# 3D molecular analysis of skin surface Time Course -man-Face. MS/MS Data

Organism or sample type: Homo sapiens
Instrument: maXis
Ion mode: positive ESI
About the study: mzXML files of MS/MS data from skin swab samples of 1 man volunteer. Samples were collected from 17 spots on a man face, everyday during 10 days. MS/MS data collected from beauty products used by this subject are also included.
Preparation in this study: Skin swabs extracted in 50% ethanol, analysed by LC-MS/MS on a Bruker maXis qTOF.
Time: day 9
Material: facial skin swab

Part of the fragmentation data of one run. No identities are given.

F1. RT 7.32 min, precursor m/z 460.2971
111.0417 6
133.0833 5
139.9075 7
180.0723 5
245.0824 6
271.2457 6
299.1966 7
308.2111 8
351.6640 6
385.2755 9
389.2823 5
394.2459 6
396.2243 5
423.3601 5
431.3089 6
448.1823 5
452.1009 8
457.3084 5
457.3564 9
457.4105 10
458.4173 5
460.3004 100

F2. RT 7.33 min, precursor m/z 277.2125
107.0843 6
138.0563 33
149.0233 22
149.0573 30
191.1893 33
219.2044 22
235.1614 25
238.2234 35
271.8822 25
273.1044 12
274.2930 5
275.1772 32
277.2121 100

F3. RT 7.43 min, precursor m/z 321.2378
157.0318 8
165.1271 7
179.1335 8
199.0399 7
211.9081 9
248.9646 6
260.2057 5
261.1473 6
276.2049 7
277.2195 6
278.2260 8
299.8893 5
303.8348 3
314.2223 5
317.7957 6
318.1010 2
319.1348 8
319.2251 28
319.2664 5
321.2396 100

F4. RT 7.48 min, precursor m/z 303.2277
115.0860 14
119.0808 10
137.1319 9
139.1013 8
143.1039 10
159.1213 10
180.1099 9
207.0458 9
209.1849 9
216.1418 13
221.2159 8
234.2803 9
237.2202 16
246.9151 9
259.2372 9
259.8240 9
281.1778 11
283.2754 9
301.1268 10
301.1488 11
301.2835 10
303.2309 100

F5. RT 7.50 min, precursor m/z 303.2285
153.0887 20
163.1458 17
204.1860 3
222.1610 5
222.2411 4
223.1232 7
235.1277 29
237.2260 12
241.1259 6
259.9424 3
301.1431 27
301.2076 24
303.2271 100

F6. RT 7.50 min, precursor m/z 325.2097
91.0683 6
95.9097 6
135.0791 6
161.9050 5
183.1812 7
238.9981 6
245.2601 9
261.9068 5
268.1244 7
277.2079 7
277.6986 6
278.7078 5
280.8050 6
282.2744 7
289.2177 10
291.2868 7
299.1898 6
309.2883 7
317.1147 6
323.2032 6
323.2449 24
325.2109 100

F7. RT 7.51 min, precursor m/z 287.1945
129.0933 13
137.1737 3
179.9175 20
186.9419 22
198.0107 16
223.1975 20
226.2258 18
233.0844 18
243.2264 20
244.2290 18
245.0046 5
245.2352 11
246.2398 18
262.2451 36
268.2710 20
270.8329 12
285.1676 19
285.1926 15
285.2919 18
287.1981 100

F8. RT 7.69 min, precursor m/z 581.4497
203.0927 14
204.8892 13
217.7513 11
223.0907 10
245.1949 8
257.0372 8
300.0032 10
302.2239 10
313.2108 100
314.1272 16
314.2192 24
315.2217 23
321.2326 8
337.2333 8
437.2821 10
511.1584 11
513.3433 20
547.8467 13
563.5355 11
577.8419 8
579.4078 13
579.5655 9

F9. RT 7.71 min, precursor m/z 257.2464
116.1516 28
122.1078 18
156.8921 19
170.9838 21
191.1727 18
219.2102 24
221.2305 20
234.2253 27
237.2199 20
237.7536 17
238.2756 16
239.2151 3
255.1959 20
255.2340 22
257.2461 100

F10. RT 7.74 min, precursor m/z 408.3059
158.1835 51
166.0822 33
206.1643 56
221.1739 33
222.1815 52
224.9969 15
248.1735 33
249.1810 26
250.1793 100
251.1790 35
266.1738 38
267.1710 34
278.1595 46
348.2495 27
362.2900 31
362.3624 27
367.1366 7
386.2603 31
393.0729 27
405.3084 11
406.1864 34
406.3107 30

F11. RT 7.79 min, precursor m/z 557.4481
301.2116 100
302.2115 18
303.2130 9

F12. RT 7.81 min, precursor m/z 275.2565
130.0540 15
145.1300 13
163.1484 20
181.1612 27
207.1374 21
221.1241 15
231.0985 13
255.2279 19
257.2458 100
258.2449 33
273.1110 20
275.2554 46

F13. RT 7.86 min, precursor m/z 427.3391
158.9628 4
190.1143 1
226.9476 4
231.1977 4
272.1835 5
279.7349 3
288.9201 3
302.8219 5
306.0376 5
309.0567 4
319.0487 4
326.2236 4
407.2858 1
411.8332 6
424.8924 1
425.3355 6
427.3390 100

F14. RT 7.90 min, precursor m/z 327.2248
101.1026 7
150.8706 6
152.1494 4
179.1362 8
185.1637 7
209.1501 5
211.1930 9
214.1128 5
225.1792 8
225.8906 7
247.2378 7
248.2490 8
266.2602 6
275.7287 4
281.2457 10
282.2778 14
282.9268 5
285.2583 6
287.2046 6
311.2867 7
311.6660 4
327.2271 100

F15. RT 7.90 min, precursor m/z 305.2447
104.0537 28
177.1332 31
209.1473 40
218.8685 25
262.2580 23
265.2576 40
269.1193 22
271.9576 23
303.1066 27
303.2278 33
305.2420 100

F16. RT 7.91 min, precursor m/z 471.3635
105.0672 10
181.0834 11
205.1170 9
230.2036 6
245.0700 1
270.9869 13
331.9142 6
376.3582 11
393.0219 10
406.3178 16
467.8301 7
468.1444 4
469.3174 7
471.3680 100

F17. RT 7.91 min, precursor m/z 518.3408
131.0864 31
149.0937 31
154.9982 27
172.9753 31
210.1444 45
250.1593 44
251.1645 52
358.2712 33
368.2094 22
399.2849 19
421.2416 40
458.3519 22
481.3667 33
487.3455 40
514.8229 32
515.3242 19
515.3834 100
515.4462 28
516.3505 43
516.3958 44
516.8389 41
518.3334 81

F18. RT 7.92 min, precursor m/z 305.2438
226.9508 14
247.9511 12
257.1965 16
259.9681 2
260.1125 24
301.0138 17
302.9125 12
303.2313 14
305.2477 100

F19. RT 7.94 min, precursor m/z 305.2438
175.1021 15
221.1595 11
301.1763 26
301.6981 8
305.2463 100

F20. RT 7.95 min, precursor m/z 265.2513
109.0998 20
121.0960 14
123.1150 8
139.1435 18
164.1541 17
177.1704 19
191.1810 20
222.8231 3
234.8655 20
247.1343 21
247.2465 35
248.2506 16
263.1266 65
263.1743 20
265.2518 100

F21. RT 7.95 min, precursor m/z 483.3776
190.0626 6
199.0736 5
203.1436 7
244.1518 6
310.1326 6
383.0250 6
417.3091 7
419.2874 6
422.2759 9
430.4210 8
442.6925 7
452.3002 8
475.7197 5
479.2860 5
480.3105 6
480.3498 5
481.2452 6
481.2977 22
481.3672 98
481.7971 8
481.8602 7
483.3801 100

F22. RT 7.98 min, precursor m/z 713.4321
155.0427 19
199.1577 14
255.2307 15
300.2751 16
330.2373 17
354.2739 14
354.8623 13
381.3016 15
382.3120 16
399.2806 13
409.2971 17
413.1839 14
466.2942 19
562.3540 13
611.6983 20
647.8867 19
702.9365 14
711.3792 17
711.4478 17
711.5482 13
711.7552 17
713.4354 100

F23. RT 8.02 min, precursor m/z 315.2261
131.1048 5
136.0502 8
159.0235 5
227.9416 4
249.1532 7
254.2622 8
260.9481 2
271.2919 9
272.2655 16
273.1867 7
277.2184 6
279.9355 6
280.2486 3
281.2624 3
286.8542 9
290.2680 10
295.0733 8
308.7533 4
312.6826 3
313.1403 8
313.2002 7
315.2265 100

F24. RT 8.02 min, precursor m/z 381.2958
90.0475 1
177.9954 7
184.1119 3
213.0077 7
236.1025 1
273.3085 8
295.2511 1
315.1899 8
315.2228 19
364.8984 2
367.1984 4
376.8027 4
378.3013 4
381.2977 100

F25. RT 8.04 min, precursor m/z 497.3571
131.0865 12
159.9685 12
226.9497 55
355.2527 13
357.3190 16
361.2689 12
362.9231 12
381.2790 43
395.2912 19
397.2991 14
413.3021 12
439.3197 20
440.3143 21
457.1218 12
464.8561 12
466.3129 18
466.8181 34
467.3204 12
478.8112 14
495.3280 23
495.8404 13
497.3611 100

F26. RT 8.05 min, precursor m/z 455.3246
117.0910 33
125.1017 35
147.1124 37
173.1534 34
180.1473 33
192.8579 36
214.1556 100
217.1994 34
231.1923 48
231.2165 37
233.1775 46
271.2000 37
289.2254 47
312.2111 41
347.2723 39
348.2872 34
369.2606 35
371.2712 47
391.4612 33
429.2863 61
453.2108 32
453.2893 32

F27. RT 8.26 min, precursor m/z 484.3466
115.1050 28
117.0930 28
173.1553 29
186.1371 35
214.1523 100
215.1302 37
215.1565 41
226.9492 33
231.2071 29
247.1931 39
273.1638 33
275.1963 30
289.2453 37
370.2437 28
375.3470 29
385.2480 31
451.3055 27
451.7938 46
455.3270 27
481.2623 61
481.3549 57
482.2613 27

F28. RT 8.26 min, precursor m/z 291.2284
198.8629 39
210.8979 5
226.9539 52
236.7754 77
250.9625 32
291.2327 100

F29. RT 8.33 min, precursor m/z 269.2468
95.0851 11
100.9687 49
101.9611 8
142.1341 54
149.1278 50
150.8903 62
158.9682 57
174.1422 8
199.1692 74
205.1965 100
206.2000 72
223.2025 99
233.2365 15

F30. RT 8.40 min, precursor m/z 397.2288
175.9907 33
243.1171 16
262.1193 23
328.9871 22
329.2432 100
329.6661 12
330.2396 75
330.6932 12
332.3348 8
368.3352 22
395.2199 22
395.3144 30
397.2270 20

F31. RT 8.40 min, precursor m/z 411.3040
161.1360 28
255.1926 13
329.2533 22
343.2167 33
366.3707 32
389.1684 32
396.3431 33
409.2408 28
409.2881 33
409.3842 19
411.3059 100

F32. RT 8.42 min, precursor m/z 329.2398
215.8841 12
267.0401 10
268.2502 10
285.2683 13
286.2945 10
287.0392 3
327.1125 6
327.2040 8
329.2412 100

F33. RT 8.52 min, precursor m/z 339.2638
114.0888 44
158.9681 40
199.2171 41
226.9448 40
227.1278 43
230.1100 42
236.0167 48
322.2962 31
322.3213 25
337.1028 100

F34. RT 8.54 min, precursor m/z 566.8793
90.9752 25
158.9650 24
214.1186 23
226.9525 77
239.0873 25
243.0396 19
255.7971 17
259.0351 19
297.1690 18
355.2412 20
359.8249 17
362.9255 100
364.9170 19
430.9156 70
432.8894 17
503.3448 30
523.3704 26
530.2684 21
533.3574 18
542.6780 26
563.3505 19
563.3884 17

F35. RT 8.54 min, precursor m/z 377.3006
242.9248 87
263.1192 100
308.8893 64
335.3204 75
336.8054 11
343.7111 40
359.7796 18
371.7274 87
374.3068 62

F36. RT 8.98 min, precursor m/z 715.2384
96.8536 23
142.9444 18
164.9199 100
226.9470 23
232.9082 29
235.1311 26
255.2184 18
300.8961 81
301.8975 18
357.2326 21
425.3697 21
577.4880 20
647.2557 30
649.2559 38
654.0831 21
673.1969 20
690.4872 18
692.4446 18
711.8043 17
713.3775 19
713.5523 18
715.2361 35

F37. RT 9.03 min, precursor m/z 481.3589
155.1789 34
200.9508 16
213.1438 18
214.0048 27
319.7924 20
347.1435 28
365.2838 100
370.2741 20
380.3336 32
397.3380 23
408.3029 23
413.2606 24
417.3246 24
423.3184 55
438.1182 22
441.0851 18
441.2942 21
441.3234 19
442.2312 19
464.4306 16
479.2503 23

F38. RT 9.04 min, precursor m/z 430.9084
158.9715 12
169.0838 7
170.8743 6
178.1065 6
226.8876 6
226.9511 100
227.7986 5
228.9500 8
294.9427 7
360.3193 5
360.9770 7
362.9293 4
428.2181 6
429.3101 5
429.3316 6

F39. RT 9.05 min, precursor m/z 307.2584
226.9506 28
229.8201 14
247.1305 23
266.1431 33
305.1767 100

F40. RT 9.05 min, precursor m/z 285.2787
111.9369 26
163.1558 25
168.1251 28
183.1702 28
204.9031 33
216.9233 21
217.0788 20
219.1040 20
257.0878 26
257.1676 12
257.2496 100
257.7616 14
257.8734 13
258.2545 28
275.2494 20
275.8507 17

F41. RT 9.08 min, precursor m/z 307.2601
193.1205 93
226.9538 84
231.2103 12
285.9378 40
289.2218 91
305.1336 100
305.1733 86
305.2414 88
305.2657 56

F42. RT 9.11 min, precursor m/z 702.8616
110.0750 22
142.9349 21
156.9521 17
158.9256 25
158.9621 82
200.9541 20
226.9498 45
232.9054 21
294.9481 18
426.2281 18
430.9179 100
435.2494 21
457.9775 19
498.9020 47
566.8920 26
568.8967 27
569.9130 21
571.1205 18
604.6903 20
620.6962 31
634.8851 19
700.5757 18

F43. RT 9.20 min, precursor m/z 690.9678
158.9604 53
226.9514 78
230.9261 61
291.2225 57
313.1966 54
347.2591 74
385.3892 57
388.1879 58
443.3712 90
603.4133 57
611.4235 61
621.5242 64
625.1019 68
629.9281 57
643.3919 54
654.5512 62
656.4315 79
673.1243 56
673.3671 78
687.4413 100
687.7022 60
688.4331 69

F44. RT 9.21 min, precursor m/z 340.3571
201.8663 62
212.1980 60
226.1032 10
226.9510 50
235.2469 41
268.2712 36
287.7144 8
297.7837 38
299.1591 56
303.3078 35
322.2214 19
322.3072 36
338.3367 100
340.3536 94

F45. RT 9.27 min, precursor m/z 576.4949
164.9226 19
166.9480 27
226.9569 37
308.8826 21
442.7888 24
442.8661 19
447.9130 15
451.1073 19
467.2966 16
469.3037 20
507.2733 13
532.0439 12
534.9907 19
547.5157 18
551.6964 22
573.3483 25
573.4007 19
573.4501 41
573.8345 26
574.3936 30
574.5308 12
576.4920 100

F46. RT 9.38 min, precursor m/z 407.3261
135.0054 11
200.9487 6
200.9713 25
221.1718 20
226.8224 18
226.9557 21
290.2253 14
295.1831 17
337.2594 12
380.9873 21
405.1735 18
405.2096 16
405.3618 8
407.3266 100

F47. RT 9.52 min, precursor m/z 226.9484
158.9622 100
158.9933 33
225.1106 28

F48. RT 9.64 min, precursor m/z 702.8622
158.9666 81
226.9507 66
255.1326 16
294.9321 20
362.9224 24
430.9101 100
431.9201 26
498.9067 28
499.0412 14
566.8806 34
567.8622 15
567.9077 14
668.9999 20
669.4636 77
669.9674 60
670.4720 40
670.8493 15
670.9841 26
690.2362 15
699.4758 16
699.9659 16
700.9972 19

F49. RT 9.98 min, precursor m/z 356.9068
133.0994 35
134.9866 23
174.9441 31
185.8985 16
197.2357 11
202.9649 42
220.9304 65
246.0494 27
251.1204 10
259.0160 36
269.1651 29
277.2047 30
288.9266 100
289.0933 12
290.9066 35
310.8620 33
326.3825 39
327.1488 17
334.3737 38
341.8099 21
355.1776 44
355.2114 32
